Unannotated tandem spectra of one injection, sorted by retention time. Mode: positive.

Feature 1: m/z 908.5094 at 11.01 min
305.9801 100
306.9850 15
908.5120 35

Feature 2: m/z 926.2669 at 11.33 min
223.0640 18
267.0002 6
281.0522 12
285.0095 13
299.0629 26
300.0636 7
341.0190 14
355.0706 100
356.0727 29
357.0662 18
359.0277 27
360.0310 9
361.0289 6
371.1010 54
372.1025 18
373.0980 16
429.0893 40
430.0903 19
431.0893 6
445.1189 12
446.1212 7
923.0153 12

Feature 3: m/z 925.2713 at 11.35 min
223.0642 19
266.9961 6
281.0511 13
285.0097 15
297.0836 9
299.0625 34
300.0641 7
341.0190 16
355.0711 100
356.0709 35
357.0684 21
359.0293 28
360.0285 7
371.1020 42
372.1034 15
373.0963 11
429.0894 40
430.0883 12
431.0853 10
445.1195 16
446.1207 7
922.0095 24

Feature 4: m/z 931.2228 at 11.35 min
285.0098 15
299.0610 15
301.0599 11
343.0125 7
355.0703 37
356.0714 32
357.0680 34
358.0692 25
359.0315 12
359.0633 17
360.0226 7
361.0269 14
362.0266 9
371.0981 14
372.1053 12
373.0995 16
374.0966 7
431.0880 16
432.0885 9
447.1151 8
929.2263 100
931.2216 65

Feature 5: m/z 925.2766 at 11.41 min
184.0733 5
223.0620 5
266.9981 4
285.0045 5
299.0646 7
342.0177 5
355.0720 28
356.0690 9
357.0706 11
359.0273 11
371.0953 12
372.1035 8
429.0948 6
430.0887 5
445.1216 4
577.5134 4
603.5379 5
604.5374 4
921.7477 8
922.0059 100
922.7604 8
923.0174 34

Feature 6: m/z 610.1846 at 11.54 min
147.0632 8
149.0453 11
167.0557 11
221.0841 26
222.0844 8
223.0880 8
239.0936 23
240.0973 7
267.0014 22
281.0522 28
285.0084 36
299.0621 35
301.0603 8
344.9734 8
355.0701 100
356.0705 25
357.0663 24
400.9841 21
401.9830 7
415.0362 8
416.0362 7
419.9985 10

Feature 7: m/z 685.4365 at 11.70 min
685.2584 1
685.4362 100

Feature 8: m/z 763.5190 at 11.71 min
101.0709 98
102.0767 4
137.0608 5
184.0742 100
760.5898 10
761.5645 7

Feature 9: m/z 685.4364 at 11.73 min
685.2764 1
685.4363 100

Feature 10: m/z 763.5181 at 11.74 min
101.0711 49
124.9981 5
184.0741 100
185.0758 7
760.5875 12

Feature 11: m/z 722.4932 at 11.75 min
495.2695 10
551.3311 11
552.3317 6
607.3917 13
608.4003 6
663.4567 7
685.4366 100
686.4371 32

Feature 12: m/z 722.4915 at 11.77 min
495.2690 14
551.3232 14
552.3357 5
607.3802 14
663.4562 11
664.4423 5
685.4368 100
686.4344 19

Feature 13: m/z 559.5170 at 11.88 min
557.4935 3
559.5165 100

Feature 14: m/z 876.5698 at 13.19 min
146.9824 27
275.9707 18
277.9659 8
283.0208 9
293.9825 25
295.9810 6
445.2723 7
504.3469 100
505.3475 26
577.5193 9
594.2422 14
603.5353 20
604.5483 8
605.5480 20
625.5201 19
626.5212 13
749.5103 21
750.5083 22
808.5836 82
809.5831 49
809.6597 10
810.5889 11

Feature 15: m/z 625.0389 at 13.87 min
477.9903 4
540.0059 11
622.0284 100
623.0318 18

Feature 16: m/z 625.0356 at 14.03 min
477.9900 5
540.0067 11
622.0286 100
623.0322 18

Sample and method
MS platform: maXis
Preparation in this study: C18 reversed-phase UHPLC, Bruker maXis Impact QTOF, positive polarity LC-MS/MS; SEED and FoodOmics gradients.
Study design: Commercial glyphosate herbicide standard analysed by LC-MS/MS at two concentrations. Two gradients (SEED and FoodOmics) appear to be used. The data serve as reference spectra.
Dose: 0.05 mg/mL
Run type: standard
Material: glyphosate
Title: glyphosate commercial standard
Keywords: glyphosate, herbicide
